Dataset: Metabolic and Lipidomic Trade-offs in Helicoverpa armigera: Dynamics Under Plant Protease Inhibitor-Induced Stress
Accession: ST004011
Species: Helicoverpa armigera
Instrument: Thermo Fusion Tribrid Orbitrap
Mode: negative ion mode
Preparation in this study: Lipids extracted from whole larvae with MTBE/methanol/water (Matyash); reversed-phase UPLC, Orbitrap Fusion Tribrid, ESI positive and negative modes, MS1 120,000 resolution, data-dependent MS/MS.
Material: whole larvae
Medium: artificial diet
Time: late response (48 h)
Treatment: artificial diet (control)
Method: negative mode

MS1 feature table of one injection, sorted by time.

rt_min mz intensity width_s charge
7.19 527.338 1.6e4 36 -
7.19 449.161 1.5e4 12 -
7.19 772.513 1.5e4 20 1
7.19 328.168 1.4e4 20 -
7.19 388.118 1.1e4 37 -
7.22 993.595 6.8e4 9 1
7.22 397.169 4.9e4 20 -
7.22 395.244 3.7e4 9 -
7.22 983.566 3.5e4 9 1
7.22 575.374 1.7e4 11 1
7.22 249.964 1.4e4 69 -
7.22 571.331 1.3e4 7 -
7.24 819.257 5.1e4 21 1
7.24 463.343 3.1e4 20 1
7.24 955.232 1.8e4 21 1
7.24 605.266 1.4e4 21 -
7.24 567.369 1.2e4 11 -
7.24 673.254 1.2e4 25 -
7.27 751.270 6.9e4 14 1
7.27 837.628 3.3e4 9 1
7.27 887.245 3.2e4 14 1
7.27 721.538 2.3e4 14 1
7.27 537.279 1.9e4 25 -
7.27 318.947 1.2e4 45 -
7.27 741.241 9.5e3 27 -
7.27 1023.219 9.4e3 27 -
7.30 456.218 1.4e4 20 -
7.30 532.182 1.2e4 7 -
7.30 533.180 1.0e4 9 -
7.33 1056.657 8.2e4 14 1
7.33 723.595 2.3e4 16 1
7.33 535.181 1.4e4 11 -
7.33 420.296 1.0e4 12 -
7.33 529.183 9.9e3 9 -
7.36 457.226 8.2e4 14 1
7.36 1124.645 2.1e4 12 1
7.36 295.183 1.1e4 43 -
7.39 559.307 9.5e4 16 1
7.39 763.270 2.3e4 14 1
7.39 341.270 1.5e4 27 -
7.39 899.244 1.2e4 20 -
7.42 627.295 4.7e4 21 1
7.42 825.108 1.5e4 14 1
7.42 549.278 1.2e4 16 -
7.45 695.282 3.3e4 21 1
7.45 261.134 1.5e4 256 -
7.45 581.370 9.6e3 12 -
7.48 831.257 1.4e4 20 1
7.51 701.511 2.3e4 14 1
7.51 734.442 1.4e4 14 -
7.54 298.887 1.1e4 16 -
7.57 637.432 3.1e4 12 1
7.57 1020.660 2.2e4 16 1
7.57 718.856 1.9e4 20 -
7.57 313.275 1.5e4 18 -
7.57 605.479 1.3e4 21 -
7.60 685.542 3.4e4 9 1
7.60 897.490 3.4e4 25 1
7.60 792.860 2.7e4 16 -
7.60 451.343 2.2e4 18 1
7.60 500.852 2.1e4 18 -
7.60 568.840 2.0e4 14 -
7.60 432.865 1.8e4 21 -
7.60 537.900 1.7e4 18 -
7.60 572.852 1.7e4 18 -
7.60 697.538 1.6e4 14 -
7.60 704.815 1.4e4 12 -
7.60 860.847 1.4e4 12 -
7.60 716.840 1.4e4 18 -
7.60 605.888 1.3e4 14 -
7.60 570.837 1.1e4 16 -
7.60 638.824 1.0e4 14 -
7.63 469.913 2.5e4 18 -
7.63 782.831 2.2e4 16 -
7.63 977.600 2.0e4 9 -
7.63 786.843 1.7e4 12 -
7.63 549.324 1.5e4 9 -
7.63 931.594 1.2e4 7 -
7.63 579.872 1.1e4 14 -
7.66 723.553 5.3e4 12 1
7.66 628.321 1.1e4 15 -
7.66 410.177 9.4e3 18 -
7.69 683.526 4.7e4 17 1
7.69 560.333 1.4e4 17 -
7.69 851.645 1.0e4 9 1
7.72 553.292 4.1e4 28 -
7.72 631.319 4.1e4 24 -
7.72 691.282 3.0e4 31 1
7.72 759.269 2.5e4 33 -
7.72 577.297 2.4e4 26 -
7.72 623.294 2.4e4 28 1
7.72 713.273 2.3e4 31 -
7.72 645.285 2.2e4 31 -
7.72 781.260 1.6e4 35 -
7.72 699.470 1.3e4 15 -
7.72 1008.640 1.3e4 33 -
7.72 493.370 1.2e4 29 -
7.72 835.279 1.1e4 22 -
7.72 494.310 1.0e4 28 -
7.75 1077.648 6.9e4 19 1
7.75 1145.636 4.5e4 17 1
7.75 494.317 3.2e4 22 -
7.75 595.293 2.4e4 20 1
7.75 527.281 2.1e4 15 -
7.75 377.086 1.9e4 44 -
7.75 1135.606 1.3e4 20 1
7.75 269.249 1.0e4 31 -
7.78 553.321 9.0e4 22 1
7.78 673.497 1.8e4 15 1
7.78 397.332 1.7e4 13 1
7.81 619.282 6.9e4 33 1
7.81 563.319 4.6e4 31 1
7.81 597.380 3.7e4 20 1
7.81 579.317 1.9e4 40 -
7.81 631.306 1.8e4 28 1
7.81 511.311 1.8e4 22 -
7.81 646.301 1.5e4 36 1
7.81 493.301 1.5e4 15 -
7.81 341.146 9.9e3 85 -
7.83 687.270 7.0e4 35 -
7.83 554.294 1.7e4 22 -
7.85 834.277 5.0e4 38 -
7.85 755.257 4.9e4 40 -
7.85 689.266 2.2e4 33 -
7.85 827.257 2.0e4 36 1
7.85 895.244 1.6e4 36 -
7.85 849.248 1.2e4 35 -
7.85 917.235 1.1e4 35 -
7.88 858.550 1.6e4 26 -
7.88 493.303 1.3e4 14 -
7.88 929.580 1.3e4 13 -
7.88 550.389 1.1e4 14 -
7.91 901.261 8.6e4 40 1
7.91 836.567 4.2e4 14 1
7.91 621.279 2.4e4 31 1
7.91 748.514 1.9e4 16 1
7.91 754.504 1.4e4 21 -
7.91 495.363 1.3e4 13 -
7.91 782.278 1.1e4 25 -
7.91 603.463 1.0e4 63 -
7.94 655.422 8.8e4 14 1
7.94 703.367 6.6e4 12 1
7.94 967.571 6.4e4 14 1
7.94 823.245 3.9e4 40 1
7.94 1091.578 3.5e4 14 1
7.94 701.428 3.3e4 14 1
7.94 891.232 3.1e4 42 -
7.94 699.306 2.3e4 24 -
7.94 959.219 2.2e4 38 -
7.94 994.590 1.8e4 12 1
7.94 461.385 1.4e4 14 -
7.94 981.130 1.0e4 11 -
7.97 579.361 8.7e4 14 1
7.97 578.313 6.2e4 38 -
7.97 969.248 5.2e4 45 1
7.97 1034.676 3.6e4 14 1
7.97 826.467 3.5e4 23 1
7.97 671.297 2.3e4 12 1
7.97 840.540 1.8e4 28 1
7.97 494.359 1.5e4 36 -
7.97 543.383 1.3e4 16 -
7.97 893.229 1.2e4 29 -
7.97 757.548 9.6e3 69 -
8.00 842.556 3.1e4 24 1
8.00 606.380 2.8e4 16 1
8.00 688.273 2.4e4 35 -
8.00 757.253 1.7e4 40 -
8.00 719.511 1.2e4 20 1
8.03 1105.223 2.4e4 35 1
8.03 615.405 2.1e4 12 1
8.03 756.260 1.7e4 38 -
8.03 695.526 1.6e4 14 -
8.03 696.530 1.2e4 9 -
8.06 862.582 5.9e4 16 1
8.06 774.530 2.1e4 18 -
8.06 596.498 1.8e4 18 -
8.06 1173.211 1.3e4 30 -
8.06 963.231 1.0e4 36 -
8.06 1163.182 1.0e4 30 -
8.09 1037.235 3.6e4 35 1
8.09 605.376 1.6e4 12 -
8.09 1095.194 1.4e4 35 1
8.12 563.340 5.0e4 23 1
8.12 711.506 2.4e4 30 1
8.12 631.328 2.0e4 27 1
8.12 892.236 1.2e4 28 -
8.15 595.495 3.4e4 21 -
8.15 437.306 2.5e4 12 1
8.15 1027.207 2.0e4 35 1
8.15 699.315 1.7e4 20 -
8.21 689.488 1.3e4 14 -
8.24 561.266 8.0e4 14 1
8.27 673.876 1.1e4 21 -
8.27 985.605 9.5e3 9 -
8.30 677.511 3.5e4 16 1
8.30 786.844 1.4e4 21 -
8.30 1033.626 1.3e4 11 -
8.30 987.620 1.2e4 11 1
8.30 383.353 1.2e4 25 -
8.30 564.937 9.8e3 18 -
